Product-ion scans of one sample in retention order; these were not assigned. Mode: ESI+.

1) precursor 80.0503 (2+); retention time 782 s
80.0503 (100), 53.0395 (2)

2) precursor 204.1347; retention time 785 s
204.1347 (94), 186.1241 (21), 186.0765 (34), 144.0656 (53), 138.0551 (58), 130.0870 (27), 129.1026 (56), 126.0552 (82), 84.0815 (100), 84.0452 (46)

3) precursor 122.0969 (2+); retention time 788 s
122.0962 (4), 105.0704 (100), 103.0549 (3), 96.2240 (2), 79.0551 (8), 75.0766 (2), 74.2471 (2)

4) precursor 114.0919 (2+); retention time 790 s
130.9579 (2), 121.7839 (2), 114.0918 (100), 107.8762 (2), 96.2222 (2), 96.0815 (3), 79.0550 (7), 74.1422 (2), 69.0708 (7), 54.1253 (2)

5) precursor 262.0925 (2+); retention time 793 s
227.0557 (16), 209.0446 (100), 147.1130 (11), 139.0392 (29), 121.0287 (47), 111.0442 (19), 95.0498 (20), 84.0815 (37), 67.0550 (14), 65.0395 (32)

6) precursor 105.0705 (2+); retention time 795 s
105.0704 (100), 103.0547 (18), 95.0499 (9), 79.0550 (21), 77.9426 (1), 77.7289 (1), 77.0394 (1), 74.3755 (1), 74.3393 (1), 53.0395 (3)

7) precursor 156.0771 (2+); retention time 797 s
156.0769 (36), 110.0717 (100), 95.0609 (6), 93.0453 (9), 83.0611 (16), 82.0532 (2)

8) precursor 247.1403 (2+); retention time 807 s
247.1401 (100), 229.1297 (5), 202.1189 (6), 159.0765 (8), 158.0923 (8), 133.0970 (10), 132.0768 (10), 116.0709 (17), 115.0870 (5), 70.0659 (54)

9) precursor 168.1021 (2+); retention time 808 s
168.1018 (4), 150.0915 (100), 140.0343 (29), 135.0680 (6), 109.0654 (4), 94.0293 (13), 91.0549 (9)

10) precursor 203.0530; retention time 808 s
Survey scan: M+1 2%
203.0524 (100), 180.8970 (6), 159.0553 (7), 144.1022 (10), 138.1337 (6), 129.1393 (13), 107.8729 (10), 84.0814 (8), 76.8765 (8), 58.9305 (7)

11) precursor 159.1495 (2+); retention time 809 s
159.1492 (100), 142.1227 (66), 99.0215 (3), 86.3607 (4), 86.0971 (93), 86.0606 (11), 72.0817 (17), 70.0659 (4), 69.0709 (11), 57.0344 (4)

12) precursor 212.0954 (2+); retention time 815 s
212.0953 (100), 168.0694 (1), 123.0112 (3), 90.0920 (3), 88.0763 (2), 72.0816 (4), 59.0501 (1), 58.0661 (5)

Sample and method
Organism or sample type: Homo sapiens
Instrument: Thermo Q Exactive HF hybrid Orbitrap
Material: feces
Clinical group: peanut allergic
Time: infancy
Sample: allergic infant: Allergic infant; chromatography: HILIC; SeQuant ZIC-pHILIC (150 x 2.1 mm,5um)
Project: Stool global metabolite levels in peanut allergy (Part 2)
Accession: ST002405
